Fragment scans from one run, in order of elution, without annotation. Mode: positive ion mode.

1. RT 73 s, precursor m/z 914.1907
225.1545 (11), 245.0481 (7), 291.1568 (9), 292.1601 (15), 293.1727 (100), 294.1275 (13), 337.1021 (10), 365.1028 (9), 613.6436 (11), 643.9932 (15), 645.0278 (11), 662.0620 (6), 678.7246 (6), 695.9883 (7), 705.9752 (8), 713.9583 (6), 715.9742 (8), 794.4930 (4)

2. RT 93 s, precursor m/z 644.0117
167.9971 (9), 228.9754 (11), 269.9970 (10), 272.8882 (10), 300.9771 (12), 311.9609 (11), 329.9561 (13), 501.9905 (13), 521.1516 (8), 531.9621 (8), 542.0029 (14), 561.9968 (19), 602.0245 (82), 603.0187 (15), 639.9667 (13), 640.9753 (10), 641.9881 (10), 644.0031 (100)

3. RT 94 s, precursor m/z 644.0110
205.9441 (9), 220.9687 (9), 312.9989 (9), 313.9381 (7), 318.6608 (11), 330.0822 (12), 371.9679 (7), 413.9738 (10), 468.8480 (11), 523.0234 (8), 540.0071 (13), 542.0176 (9), 582.0071 (18), 602.0286 (45), 621.0253 (7), 638.9735 (7), 639.9702 (9), 644.0135 (100)

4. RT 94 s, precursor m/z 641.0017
250.1478 (13), 491.0097 (11), 501.9416 (10), 506.5442 (6), 539.8347 (9), 540.0209 (11), 547.0646 (6), 559.0069 (7), 562.0320 (8), 582.0159 (11), 584.0375 (12), 601.8483 (7), 602.0125 (100), 603.0192 (15), 603.0638 (6), 604.0301 (18), 630.9819 (15), 640.9972 (74)

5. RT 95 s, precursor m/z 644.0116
228.9013 (7), 248.9801 (5), 366.9221 (5), 436.9666 (6), 476.0067 (7), 518.0145 (5), 519.9908 (5), 521.9895 (8), 528.7872 (7), 538.3469 (11), 581.9937 (8), 583.2358 (5), 601.9725 (10), 602.0240 (59), 603.0110 (9), 639.9696 (13), 641.4987 (6), 644.0093 (100)

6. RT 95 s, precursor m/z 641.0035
301.0044 (13), 319.9983 (17), 349.8384 (8), 402.7919 (9), 434.7842 (8), 449.8898 (13), 451.5306 (6), 453.1111 (10), 508.0839 (14), 522.0054 (8), 538.0121 (9), 542.0073 (9), 562.1722 (12), 582.0146 (12), 601.9623 (6), 602.0269 (100), 603.0381 (22), 619.9604 (9)

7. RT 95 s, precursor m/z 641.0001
300.8059 (9), 306.9510 (9), 455.9734 (7), 508.9623 (10), 518.0044 (9), 519.0116 (8), 538.0019 (7), 538.0475 (8), 539.0122 (8), 558.7540 (11), 571.2823 (14), 582.0499 (11), 599.9892 (8), 602.0237 (100), 603.0236 (15), 604.0331 (9), 623.0402 (9), 641.0052 (35)

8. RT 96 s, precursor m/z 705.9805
380.0444 (14), 437.8126 (11), 525.9239 (8), 582.0233 (21), 601.5942 (17), 602.0229 (94), 614.2024 (14), 617.9717 (10), 639.9812 (22), 642.0109 (9), 644.0043 (52), 644.1248 (8), 645.0010 (17), 678.2988 (12), 685.9698 (22), 687.0034 (8), 695.9667 (10), 705.9767 (100)

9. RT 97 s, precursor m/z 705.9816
289.9343 (13), 320.1042 (14), 373.9379 (17), 379.7318 (18), 520.0004 (13), 562.0042 (13), 582.0130 (25), 602.0200 (70), 603.0178 (18), 605.3210 (14), 617.9526 (11), 644.0127 (100), 645.0160 (16), 657.9865 (18), 659.9844 (24), 665.9651 (12), 685.9971 (13), 705.9883 (81)

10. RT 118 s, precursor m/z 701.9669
286.8482 (16), 407.9962 (13), 539.9539 (11), 563.0294 (12), 580.7357 (5), 582.0093 (16), 602.0192 (20), 622.0195 (10), 623.0257 (19), 623.0934 (21), 639.9836 (12), 643.5957 (8), 644.0024 (100), 645.0221 (11), 646.0257 (20), 646.7309 (7), 648.4656 (9), 685.9491 (5)

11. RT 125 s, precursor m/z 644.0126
182.9731 (10), 230.9977 (6), 265.9011 (12), 300.9774 (14), 333.9652 (11), 335.1528 (9), 354.8290 (14), 464.1266 (11), 470.7182 (6), 474.0626 (7), 528.8633 (7), 543.0144 (8), 562.0093 (22), 569.1012 (7), 582.0376 (11), 602.0217 (100), 603.0314 (20), 644.0205 (94)

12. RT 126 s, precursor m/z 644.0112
131.9406 (7), 296.9329 (8), 311.0137 (9), 350.9507 (9), 373.9653 (7), 376.9745 (8), 395.9724 (8), 455.9786 (10), 475.9985 (8), 486.0557 (9), 541.9995 (19), 602.0226 (57), 602.9973 (8), 603.0338 (13), 619.9767 (13), 637.9825 (8), 639.9797 (24), 644.0070 (100)

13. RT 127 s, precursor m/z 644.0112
232.9243 (12), 268.9178 (12), 268.9879 (12), 291.9912 (12), 298.9908 (16), 455.0120 (11), 466.8810 (11), 518.0124 (14), 582.0244 (26), 583.0041 (12), 600.9619 (14), 602.0263 (93), 603.0427 (12), 619.9751 (9), 621.9697 (11), 639.9738 (11), 640.9752 (12), 644.0089 (100)

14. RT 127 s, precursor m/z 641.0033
455.9907 (4), 518.0095 (4), 530.0411 (3), 539.0067 (7), 539.9902 (9), 580.9417 (3), 601.9552 (4), 602.0208 (100), 603.0300 (17), 605.0371 (4), 616.8317 (3), 617.9184 (4), 638.0184 (5), 640.9965 (11)

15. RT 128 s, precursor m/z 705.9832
300.8194 (9), 330.9966 (15), 452.8394 (12), 454.7557 (10), 490.0285 (15), 511.1059 (10), 534.6608 (10), 569.9673 (10), 579.9881 (10), 601.9130 (10), 602.0192 (67), 622.0331 (13), 644.0063 (100), 645.0222 (12), 671.0065 (13), 689.9941 (22), 696.0190 (11), 705.9786 (78)

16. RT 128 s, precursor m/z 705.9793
201.8878 (11), 455.9936 (11), 457.9814 (10), 484.9971 (13), 492.8124 (9), 557.8373 (10), 570.5922 (9), 582.0185 (20), 602.0225 (64), 602.8823 (12), 603.0345 (13), 622.0285 (19), 624.7690 (9), 644.0099 (100), 645.0439 (11), 665.9617 (11), 685.9824 (23), 705.9819 (74)

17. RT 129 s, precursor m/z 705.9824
154.9670 (24), 186.9650 (12), 239.1217 (14), 265.8662 (13), 528.7851 (13), 530.0013 (13), 542.0103 (12), 549.9658 (14), 565.9991 (12), 583.0365 (14), 602.0195 (100), 603.0258 (19), 604.0290 (17), 622.0427 (12), 644.0144 (24), 665.9454 (15), 685.9790 (25), 698.0071 (15)

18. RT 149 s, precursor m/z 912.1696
242.8681 (11), 262.9692 (10), 291.1563 (100), 291.2008 (9), 292.1609 (10), 293.1710 (60), 294.1739 (22), 401.0003 (8), 433.0830 (9), 623.0156 (12), 632.6704 (8), 644.0104 (17), 693.5278 (16), 704.1222 (44), 716.6475 (11), 739.9283 (7), 797.9438 (10), 838.3904 (15)

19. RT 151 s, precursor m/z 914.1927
287.8866 (7), 291.1548 (81), 292.1500 (12), 292.9097 (5), 293.1724 (100), 294.1755 (14), 307.9286 (8), 510.7886 (6), 527.8084 (7), 530.4124 (5), 572.1045 (8), 642.6461 (5), 643.9253 (7), 644.0113 (85), 645.0157 (15), 646.0331 (5), 697.9611 (5), 803.8159 (6)

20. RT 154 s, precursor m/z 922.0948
159.1203 (3), 301.0731 (100), 302.0749 (15), 303.0663 (5), 377.2371 (3), 567.9495 (4), 610.0146 (4), 639.3159 (5), 645.0174 (6), 650.9053 (4), 683.1441 (6), 698.8315 (4), 777.8386 (4), 786.8032 (3), 790.0024 (3), 886.2031 (4), 913.7230 (5), 922.0983 (5)

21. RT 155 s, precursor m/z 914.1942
190.0448 (7), 291.1519 (17), 293.1730 (100), 294.1766 (12), 581.1303 (6), 595.5308 (6), 606.1149 (8), 644.0153 (22), 645.0639 (6), 663.2368 (9), 715.9415 (7), 722.9984 (6), 742.7098 (8), 743.0053 (8), 757.8335 (8), 778.1792 (7), 868.8802 (7), 893.4652 (6)

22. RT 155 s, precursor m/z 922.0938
208.0119 (8), 276.1552 (8), 301.0717 (100), 418.8996 (11), 521.4010 (6), 548.7713 (7), 552.8847 (9), 553.9927 (9), 598.8061 (8), 602.3255 (11), 614.0721 (11), 659.7795 (8), 697.9297 (6), 751.9702 (10), 790.0637 (8), 800.7385 (10), 809.1569 (7), 827.2557 (8)

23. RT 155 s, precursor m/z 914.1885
251.8938 (5), 273.8660 (4), 275.1583 (6), 279.0988 (5), 291.1526 (9), 293.0623 (5), 293.1698 (100), 294.1746 (14), 295.1796 (6), 333.0406 (5), 359.0262 (4), 594.9992 (4), 622.0113 (5), 643.9410 (4), 644.0118 (33), 646.0168 (4), 705.9937 (5), 895.8491 (4)

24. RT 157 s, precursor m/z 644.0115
280.9794 (9), 290.9801 (9), 332.9281 (8), 388.0172 (11), 391.9707 (14), 400.9613 (9), 449.1605 (9), 496.1839 (12), 518.0054 (21), 520.0101 (14), 527.2542 (12), 581.9808 (9), 602.0211 (47), 603.0182 (19), 619.9500 (12), 639.9684 (17), 640.9858 (10), 644.0104 (100)

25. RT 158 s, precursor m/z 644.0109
156.0726 (13), 225.9979 (13), 288.9798 (16), 290.9222 (14), 310.9920 (12), 332.9658 (12), 332.9972 (12), 373.9785 (17), 412.9672 (13), 435.8959 (14), 455.9843 (18), 582.0142 (15), 599.9532 (15), 602.0225 (100), 602.1161 (16), 619.9571 (14), 642.0100 (16), 644.0076 (87)

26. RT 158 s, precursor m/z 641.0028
311.2099 (6), 337.0575 (7), 358.0184 (6), 381.1508 (8), 437.9857 (6), 455.9925 (6), 470.8571 (7), 476.9836 (6), 500.0043 (5), 518.0231 (10), 538.0034 (12), 540.0069 (10), 582.0217 (7), 602.0254 (100), 602.1097 (6), 602.1503 (7), 603.0156 (22), 641.0024 (8)

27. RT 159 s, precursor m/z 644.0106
238.9980 (17), 250.9585 (22), 279.1414 (16), 334.8413 (16), 412.9160 (15), 435.9744 (18), 456.0895 (16), 518.0069 (32), 540.0136 (24), 581.9767 (17), 600.0014 (17), 601.9471 (15), 602.0266 (91), 603.0290 (25), 619.9767 (20), 639.9715 (28), 641.0099 (17), 644.0155 (100)

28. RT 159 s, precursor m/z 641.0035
125.9931 (10), 353.9774 (4), 371.9862 (11), 418.0703 (7), 441.0920 (5), 449.0873 (6), 458.0080 (6), 480.1506 (5), 501.0384 (5), 517.9955 (12), 520.7661 (4), 539.0105 (4), 582.0079 (6), 602.0266 (100), 602.1053 (5), 602.1635 (8), 603.0312 (16), 641.0019 (37)

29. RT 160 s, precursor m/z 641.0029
152.0531 (8), 287.9542 (6), 321.0787 (6), 369.9830 (5), 370.0898 (6), 373.1374 (6), 392.9022 (5), 435.9893 (11), 476.8753 (5), 502.9955 (5), 540.0050 (15), 581.9784 (5), 582.0333 (5), 602.0275 (100), 602.0941 (9), 603.0322 (7), 619.9394 (6), 631.4876 (5)

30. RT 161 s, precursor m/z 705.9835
216.9220 (16), 248.1245 (14), 434.9409 (15), 439.0715 (15), 486.7230 (14), 510.8812 (14), 533.2439 (22), 537.7068 (13), 551.1525 (14), 569.0544 (14), 582.0040 (12), 602.0247 (39), 603.0317 (20), 622.0399 (24), 633.0154 (21), 644.0018 (59), 646.0307 (21), 705.9889 (100)

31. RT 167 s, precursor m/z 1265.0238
305.1377 (8), 382.0584 (9), 430.1028 (7), 544.8373 (9), 567.7230 (6), 592.8279 (6), 593.7219 (8), 610.9142 (6), 624.9127 (7), 642.8150 (11), 644.0127 (100), 644.9974 (15), 645.0507 (9), 647.0161 (8), 873.8650 (6), 886.4879 (7), 956.0177 (7), 1065.3862 (7)

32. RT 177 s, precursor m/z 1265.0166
307.1039 (11), 461.0346 (10), 539.7975 (8), 600.7889 (11), 608.8015 (13), 622.0479 (19), 644.0118 (100), 645.0211 (40), 646.0043 (10), 827.7820 (11), 875.3141 (7), 908.2851 (8), 929.7555 (7), 1011.9808 (9), 1110.6940 (8), 1115.4879 (10), 1138.5474 (9), 1138.9519 (7)

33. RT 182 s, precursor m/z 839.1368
217.0426 (6), 218.1161 (100), 219.1220 (17), 233.9822 (5), 339.8830 (11), 382.8529 (5), 441.4410 (10), 446.7998 (4), 507.0083 (5), 555.1898 (6), 565.0688 (8), 607.0753 (6), 622.0374 (13), 631.7408 (5), 644.0102 (10), 656.1340 (5), 684.7491 (8), 754.9111 (5)

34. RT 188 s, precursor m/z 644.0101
166.9649 (10), 249.0764 (12), 251.0972 (11), 251.9207 (10), 338.9895 (10), 421.7929 (13), 453.0905 (14), 467.3917 (18), 539.9583 (12), 540.0046 (12), 542.0101 (13), 557.9326 (14), 602.0225 (100), 603.0173 (13), 605.7594 (14), 639.9894 (14), 641.0206 (11), 644.0081 (59)

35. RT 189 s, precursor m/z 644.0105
186.9672 (15), 248.9744 (8), 269.9864 (8), 309.0085 (9), 371.9739 (13), 442.3067 (9), 444.9514 (9), 455.9800 (14), 504.7622 (10), 538.0093 (13), 541.9966 (11), 557.9421 (8), 602.0236 (81), 602.1581 (8), 603.0286 (14), 637.9666 (9), 641.0128 (12), 644.0097 (100)

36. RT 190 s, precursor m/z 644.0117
184.9603 (18), 247.9351 (18), 277.0542 (21), 379.0605 (12), 417.8695 (19), 431.9087 (12), 456.0035 (22), 519.9877 (14), 582.0118 (34), 599.9255 (11), 601.9417 (20), 602.0238 (100), 604.0042 (11), 637.9763 (11), 639.9531 (19), 639.9858 (22), 640.9864 (12), 644.0200 (77)

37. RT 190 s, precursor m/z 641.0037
213.0853 (10), 240.0890 (9), 248.9926 (8), 256.9059 (8), 288.9799 (12), 361.0089 (7), 375.8481 (9), 378.9604 (8), 455.9741 (7), 480.8596 (9), 542.0125 (7), 582.0125 (10), 599.9448 (7), 601.5430 (8), 602.0214 (100), 603.0341 (14), 604.0200 (11), 622.0140 (8)

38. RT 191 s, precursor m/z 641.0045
280.9703 (12), 320.9890 (10), 393.9867 (11), 423.9722 (9), 424.8643 (12), 437.9917 (9), 443.9170 (12), 454.6774 (8), 479.0786 (8), 538.0149 (8), 540.0006 (19), 542.7512 (10), 602.0259 (100), 603.0313 (26), 603.0980 (8), 621.5049 (11), 637.8030 (10), 641.0125 (19)

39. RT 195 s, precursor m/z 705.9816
192.1039 (14), 324.1406 (13), 342.1721 (12), 429.9926 (13), 495.2672 (9), 533.9727 (11), 556.7209 (11), 582.0115 (14), 582.7596 (9), 602.0216 (45), 644.0081 (71), 645.0029 (28), 646.0375 (20), 654.2057 (11), 665.9483 (12), 677.9528 (13), 698.0123 (10), 705.9874 (100)

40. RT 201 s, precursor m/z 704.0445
276.1300 (16), 285.0243 (13), 331.1443 (12), 340.9463 (15), 361.3202 (17), 378.2253 (11), 452.2602 (12), 455.9925 (10), 463.0018 (8), 472.0076 (13), 539.9900 (11), 562.0208 (13), 602.0307 (42), 634.2089 (9), 644.0147 (100), 645.0040 (10), 645.0395 (14), 663.9606 (8)

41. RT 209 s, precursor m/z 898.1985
218.1137 (5), 277.1767 (100), 277.2368 (3), 278.1387 (11), 278.1805 (23), 373.8106 (2), 492.0081 (2), 644.0106 (18), 645.0188 (3)

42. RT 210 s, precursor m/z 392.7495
102.0666 (100), 133.0832 (65), 149.0241 (77), 183.1145 (63), 190.1139 (82), 243.1608 (58), 256.8531 (68), 279.1661 (63), 285.9922 (78), 287.1233 (59), 289.9778 (57), 298.9035 (45), 300.9824 (52), 301.9752 (79), 304.8104 (51), 323.1133 (49), 327.9990 (56), 348.9943 (73)

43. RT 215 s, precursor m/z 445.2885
133.0858 (100), 135.0975 (18), 155.0943 (15), 177.1119 (45), 190.0609 (19), 196.0867 (18), 233.0807 (16), 243.1181 (16), 253.0321 (19), 258.9694 (15), 267.0923 (14), 284.0092 (15), 287.1576 (14), 293.1013 (15), 328.6662 (15), 341.9001 (16), 347.1632 (14), 349.1874 (19)

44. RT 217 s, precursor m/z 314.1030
105.0686 (6), 106.0735 (11), 163.0587 (5), 166.0476 (5), 177.0390 (5), 190.0519 (5), 223.0714 (10), 226.1163 (9), 230.9287 (4), 232.9284 (6), 234.0279 (4), 236.8361 (7), 239.0688 (8), 268.0961 (100), 269.0659 (5), 269.0979 (24), 295.1872 (4), 312.3329 (6)

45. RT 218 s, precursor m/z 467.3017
119.0757 (12), 133.0856 (100), 133.1260 (28), 177.1107 (55), 195.1178 (12), 217.1008 (18), 218.1441 (12), 221.1372 (28), 230.9577 (12), 231.0351 (13), 246.1174 (18), 259.1416 (15), 265.1692 (19), 269.0632 (14), 295.9547 (17), 353.0473 (12), 406.9768 (12), 411.9903 (12)

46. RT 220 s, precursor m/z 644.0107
149.0477 (13), 192.0631 (15), 244.9264 (17), 264.7816 (15), 367.1573 (14), 395.0191 (15), 445.7751 (13), 463.7632 (14), 481.1934 (14), 517.9950 (13), 538.0417 (12), 540.0102 (15), 582.3233 (16), 602.0261 (82), 603.0284 (51), 618.9578 (13), 639.9708 (16), 644.0076 (100)

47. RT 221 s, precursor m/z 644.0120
164.9249 (9), 278.8358 (10), 288.9381 (11), 331.9599 (10), 338.8918 (10), 347.1909 (14), 370.9147 (9), 414.7675 (11), 434.7884 (12), 483.1398 (9), 488.9143 (9), 491.1574 (9), 518.0004 (14), 520.0068 (9), 602.0269 (78), 604.0284 (9), 637.9694 (10), 644.0103 (100)

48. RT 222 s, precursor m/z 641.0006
133.0653 (12), 133.0870 (23), 246.9740 (16), 280.9674 (17), 282.0180 (14), 354.8484 (13), 415.1387 (15), 462.7923 (15), 462.9967 (13), 463.0599 (13), 469.3340 (12), 474.8322 (15), 492.7609 (14), 543.9969 (16), 582.0245 (16), 602.0279 (100), 603.0226 (17), 641.0079 (38)

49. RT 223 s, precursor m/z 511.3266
111.0747 (21), 133.0593 (16), 133.0899 (100), 134.9246 (13), 146.0971 (20), 177.1151 (59), 178.1138 (17), 188.0507 (15), 199.0921 (13), 218.0952 (17), 232.1284 (26), 237.1331 (15), 264.9704 (14), 309.1981 (13), 327.2109 (13), 347.1671 (13), 416.9956 (22), 439.8733 (13)

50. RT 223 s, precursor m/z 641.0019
158.9605 (8), 243.1512 (11), 265.1596 (10), 303.1375 (7), 326.1398 (13), 351.1344 (9), 400.9906 (7), 411.0160 (9), 455.9822 (7), 477.9801 (7), 482.7438 (10), 492.7460 (7), 501.0972 (7), 504.7516 (6), 540.7023 (7), 552.9048 (7), 602.0233 (100), 603.0175 (7)

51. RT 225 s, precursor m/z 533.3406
124.0798 (40), 133.0847 (100), 134.0901 (16), 144.0704 (19), 177.1127 (56), 210.1190 (19), 221.1337 (26), 252.0636 (16), 260.8323 (15), 266.1610 (19), 278.1933 (21), 286.8985 (16), 316.9513 (16), 393.2137 (22), 394.8674 (17), 398.2391 (17), 407.1098 (16), 525.2654 (17)

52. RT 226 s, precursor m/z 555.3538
117.0927 (12), 133.0851 (100), 143.0317 (12), 157.0861 (12), 177.1120 (62), 199.1268 (11), 219.1196 (11), 221.1334 (18), 237.1379 (15), 283.1272 (11), 309.1887 (21), 309.9386 (11), 317.0584 (10), 371.2254 (10), 384.1643 (10), 458.0174 (10), 470.5204 (10), 479.2528 (10)

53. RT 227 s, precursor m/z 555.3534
111.0718 (20), 124.0796 (11), 131.0573 (8), 131.0733 (13), 133.0865 (100), 144.0757 (11), 146.0668 (12), 166.9793 (10), 168.1056 (12), 175.0932 (14), 177.1135 (59), 188.1125 (8), 199.1216 (10), 215.9369 (8), 243.1611 (10), 246.1155 (10), 265.0871 (8), 515.1676 (9)

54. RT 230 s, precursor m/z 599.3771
124.0719 (15), 133.0856 (100), 144.0746 (19), 175.1016 (27), 177.1104 (77), 177.1581 (30), 178.1171 (15), 212.9886 (25), 214.1374 (20), 221.1384 (56), 224.1654 (15), 265.1567 (21), 279.8398 (15), 283.1887 (17), 310.2000 (17), 435.8106 (15), 452.0399 (19), 464.8784 (15)

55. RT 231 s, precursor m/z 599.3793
98.0626 (11), 111.0738 (12), 117.0921 (11), 125.0885 (11), 133.0857 (100), 134.0896 (27), 144.0726 (24), 177.1108 (32), 179.1334 (10), 201.1340 (14), 221.1404 (12), 239.1521 (16), 240.1044 (13), 265.1645 (19), 268.1827 (11), 327.2029 (15), 437.2342 (10), 474.1830 (12)

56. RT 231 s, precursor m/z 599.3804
133.0877 (100), 142.0417 (17), 155.0968 (22), 175.1021 (12), 177.1095 (55), 208.1043 (11), 219.1168 (26), 221.1353 (12), 223.1595 (10), 324.9902 (11), 433.8676 (13), 466.9241 (11), 491.2034 (17), 525.2762 (12), 536.9409 (14), 551.9081 (12), 586.2685 (14), 596.2454 (16)

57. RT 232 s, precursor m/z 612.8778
102.0673 (12), 133.0853 (100), 134.0927 (28), 144.0773 (19), 155.0940 (16), 164.1082 (18), 177.1101 (29), 180.9631 (14), 204.9260 (15), 219.1417 (13), 282.9496 (13), 289.1638 (15), 353.2418 (11), 368.9175 (13), 517.0119 (19), 547.4953 (14), 558.0292 (20), 579.3339 (16)

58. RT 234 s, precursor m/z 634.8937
102.0658 (10), 103.0759 (13), 124.0828 (10), 131.0734 (10), 132.0824 (11), 133.0862 (100), 146.1003 (14), 177.1162 (33), 223.1566 (10), 265.1573 (14), 267.2029 (8), 330.9637 (11), 393.2242 (9), 397.2447 (11), 412.9744 (8), 426.0695 (11), 601.8403 (18), 612.3376 (12)

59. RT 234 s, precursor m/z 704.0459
300.1295 (11), 313.2111 (12), 360.9035 (10), 365.1970 (12), 411.0972 (10), 448.8181 (17), 540.0642 (10), 581.0722 (12), 585.0401 (13), 602.0300 (18), 606.7520 (12), 622.0341 (11), 637.7877 (14), 644.0108 (100), 645.9721 (10), 679.9805 (11), 685.8835 (14), 685.9897 (9)

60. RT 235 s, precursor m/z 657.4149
133.0854 (100), 157.0824 (16), 172.0297 (11), 177.1152 (65), 252.0856 (15), 282.9188 (18), 314.9245 (11), 319.9937 (12), 344.8260 (11), 349.1800 (15), 370.8827 (18), 377.0685 (11), 421.1934 (13), 446.2021 (15), 447.0456 (14), 472.6819 (11), 529.3120 (17), 537.2181 (16)

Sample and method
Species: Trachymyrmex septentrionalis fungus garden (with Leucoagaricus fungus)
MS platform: maXis
Study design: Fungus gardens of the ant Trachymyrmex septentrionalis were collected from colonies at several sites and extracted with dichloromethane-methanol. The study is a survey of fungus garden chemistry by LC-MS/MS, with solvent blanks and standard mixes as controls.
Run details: material: fungus garden; setting: Georgia (colony collection site); extract: dichloromethane-methanol 2:1; health: healthy; latitude and longitude as deposited: 33.08 N, 81.77 W; method: UPLC C18 reversed phase, maXis Q-TOF, ESI positive
Project: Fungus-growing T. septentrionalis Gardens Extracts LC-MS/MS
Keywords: Trachymyrmex septentrionalis
Repository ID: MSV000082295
